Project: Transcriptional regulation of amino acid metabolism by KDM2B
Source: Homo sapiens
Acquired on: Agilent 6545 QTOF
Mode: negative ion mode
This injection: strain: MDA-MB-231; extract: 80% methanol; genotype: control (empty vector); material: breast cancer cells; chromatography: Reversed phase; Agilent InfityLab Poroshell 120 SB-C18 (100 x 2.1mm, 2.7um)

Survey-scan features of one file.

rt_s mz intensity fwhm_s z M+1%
93 292.9423 6.6e4 3 - -
93 644.9894 5.1e4 7 - -
93 100.0073 4.5e4 8 - -
93 308.9162 4.0e4 6 - -
93 318.8767 4.0e4 8 - -
93 254.9259 3.9e4 8 - -
94 329.9844 1.9e5 3 - -
94 673.9921 5.4e4 5 - -
94 266.9054 4.2e4 9 - -
94 466.0151 3.1e5 4 - -
94 463.9704 2.5e5 4 1 15
94 217.1186 1.8e5 4 - -
94 492.0770 1.8e5 3 - -
94 514.0586 1.5e5 3 - -
94 519.9314 1.5e5 4 - -
94 523.9728 1.3e5 3 - -
94 382.0318 1.2e5 4 - -
94 853.0523 9.7e4 4 - -
94 610.0567 9.3e4 4 - -
94 228.0637 8.8e4 8 - -
94 579.8886 8.2e4 4 - -
94 646.0350 8.1e4 4 - -
94 536.0412 6.9e4 3 - -
94 581.9335 6.6e4 4 - -
94 668.0161 6.0e4 4 - -
94 525.9712 5.1e4 4 - -
94 577.8903 5.0e4 4 - -
94 299.0374 3.9e4 4 - -
94 198.0346 3.8e4 4 - -
94 563.9913 3.7e4 3 - -
94 594.8764 3.7e4 11 - -
95 693.1192 1.9e5 4 - -
95 170.9432 1.9e5 8 - -
95 472.0012 1.8e5 4 1 9
95 142.0497 1.2e5 6 - -
95 503.9590 1.1e5 15 - -
95 875.0331 1.0e5 4 - -
95 434.0647 9.5e4 4 - -
95 715.1008 9.0e4 3 - -
95 683.1507 8.6e4 4 - -
95 897.0142 8.2e4 4 1 31
95 358.0328 5.6e4 4 - -
95 470.9823 5.2e4 18 - -
95 160.0604 5.1e4 6 - -
95 309.0396 5.1e4 4 - -
95 384.0304 5.1e4 4 - -
95 88.0025 4.7e4 10 - -
95 460.0482 4.0e4 3 - -
95 583.9298 3.9e4 3 - -
95 452.0835 3.7e4 4 - -
96 142.9950 3.0e5 8 - -
96 180.9720 2.3e5 7 - -
96 197.8069 2.1e5 9 - -
96 195.8100 1.4e5 9 - -
96 394.0454 1.4e5 4 - -
96 173.0055 1.3e5 4 - -
96 199.8043 1.1e5 9 - -
96 189.0203 1.1e5 6 - -
96 232.9438 9.6e4 8 - -
96 245.0305 9.3e4 3 - -
96 416.0279 7.3e4 3 - -
96 178.9995 5.3e4 4 - -
96 467.9853 4.2e4 3 - -
96 255.0598 3.9e4 3 - -
96 247.0278 3.7e4 3 - -
96 410.0276 2.6e5 4 - -
96 248.0398 1.7e5 3 - -
96 86.0230 5.8e4 6 - -
96 576.9104 4.1e4 4 - -
96 548.0962 3.9e4 3 - -
97 176.0554 3.1e5 4 - -
97 311.0373 7.2e4 4 - -
97 166.0498 5.2e4 3 - -
98 835.0547 3.2e5 3 - -
98 733.1200 3.2e5 3 1 24
98 360.0481 3.0e5 8 - -
98 206.0662 2.2e5 3 - -
98 877.6501 1.3e5 2 - -
98 749.1012 1.2e5 8 - -
98 665.1519 1.0e5 3 - -
98 710.0793 9.9e4 8 - -
98 680.1095 7.2e4 3 - -
99 392.0348 2.9e5 5 - -
99 651.1155 1.6e5 7 - -
99 1095.7695 1.2e5 3 2 100
99 129.0543 6.1e4 18 - -
99 913.1575 5.8e4 3 - -
99 337.0816 5.5e4 6 - -
99 1084.7759 3.4e5 4 2 75
99 931.2368 2.9e5 3 2 91
99 320.0549 2.5e5 6 - -
99 866.6602 1.9e5 7 2 80
99 936.2396 1.6e5 3 2 80
99 1020.2018 1.4e5 5 2 78
99 538.1470 1.2e5 5 - -
99 276.0650 9.7e4 3 - -
99 228.0981 9.6e4 4 - -
99 1120.1541 9.2e4 6 - -
99 595.1504 9.1e4 7 - -
99 1123.7714 8.9e4 3 - -
99 274.1048 8.8e4 6 - -
99 210.0875 7.1e4 6 - -
99 242.0778 6.5e4 6 - -
99 302.0445 6.4e4 7 - -
99 369.0707 5.0e4 6 - -
100 629.1556 3.6e5 4 1 25
100 260.0705 3.6e5 5 - -
100 305.0874 2.4e5 6 - -
100 370.0554 2.1e5 5 - -
100 952.2334 1.8e5 4 - -
100 627.1398 1.7e5 5 - -
100 321.0626 1.4e5 4 - -
100 143.0449 1.4e5 5 - -
100 254.0776 1.4e5 6 - -
100 661.1467 1.3e5 3 - -
100 1018.2204 1.1e5 5 - -
100 677.1400 9.7e4 5 - -
101 1098.2576 2.7e5 3 2 85
101 88.0389 1.3e5 3 - -
101 204.0325 7.5e4 5 - -
101 160.0062 6.9e4 6 - -
101 485.0226 5.5e4 8 - -
101 662.6030 1.9e5 3 - -
101 419.4454 1.7e5 4 - -
101 1109.7456 1.1e5 4 - -
101 744.1289 1.0e5 3 - -
101 945.2231 9.5e4 5 - -
101 837.1495 7.5e4 3 - -
101 891.1304 7.4e4 3 - -
101 726.1178 6.9e4 5 - -
101 156.0290 6.6e4 7 - -
102 179.0552 3.5e5 5 - -
102 124.9997 1.9e5 6 - -
102 172.0287 1.5e5 7 - -
102 203.0359 1.2e5 3 - -
102 506.1556 1.0e5 3 - -
102 752.1334 1.0e5 4 - -
102 708.1069 1.0e5 6 - -
102 692.1122 9.0e4 6 - -
102 249.0549 8.0e4 5 - -
102 289.0689 7.1e4 6 - -
102 337.0549 6.4e4 4 - -
102 262.0562 6.2e4 3 - -
102 815.0743 5.7e4 8 - -
102 789.0611 5.1e4 9 - -
103 991.1656 3.5e5 5 1 39
103 363.0979 2.1e5 6 - -
103 503.1075 1.7e5 6 - -
103 190.0393 1.3e5 7 - -
103 126.9967 6.4e4 4 - -
103 221.0469 4.9e4 6 - -
103 148.0424 3.6e5 3 - -
103 135.0286 2.8e5 68 - -
103 730.0912 2.4e5 5 1 26
103 278.1248 1.8e5 9 - -
103 555.1160 1.5e5 3 - -
103 541.0563 1.5e5 6 - -
103 377.1133 1.5e5 5 - -
103 760.0792 1.4e5 6 - -
103 418.0905 1.4e5 4 - -
103 584.0465 1.3e5 6 - -
103 440.0721 1.3e5 3 - -
103 595.0368 9.6e4 3 - -
103 286.0538 8.1e4 5 - -
103 253.0591 6.3e4 5 - -
103 314.1003 5.9e4 7 - -
104 248.0328 3.4e5 3 - -
104 396.0451 3.4e5 4 - -
104 720.0601 2.2e5 3 1 29
104 244.0504 1.9e5 3 - -
104 344.0316 1.6e5 3 - -
104 410.1238 1.5e5 5 - -
104 476.0953 1.3e5 4 - -
104 448.0179 1.2e5 3 - -
104 576.0301 1.1e5 5 - -
104 857.0358 8.8e4 3 - -
104 231.9991 8.3e4 4 - -
104 313.0514 7.4e4 3 - -
104 546.1481 6.9e4 3 - -
104 443.9753 6.7e4 4 - -
104 648.9323 5.4e4 3 - -
104 358.0325 4.2e4 4 - -
105 208.9826 2.6e5 5 - -
105 189.0204 2.1e5 19 - -
105 269.0253 1.7e5 3 - -
105 474.1048 1.1e5 3 - -
105 628.0570 1.0e5 8 - -
105 454.0044 4.8e4 4 - -
105 162.9558 4.1e4 3 - -
105 123.0076 3.9e4 10 - -
105 542.0671 2.4e5 4 - -
105 256.0938 2.4e5 5 - -
105 231.0312 1.4e5 3 - -
105 204.9876 1.3e5 4 - -
105 413.0802 1.3e5 5 - -
105 345.0159 7.1e4 5 - -
105 876.1091 5.7e4 3 - -
105 884.0669 5.1e4 6 - -
105 277.0378 4.2e4 6 - -
106 498.1035 3.2e5 5 1 22
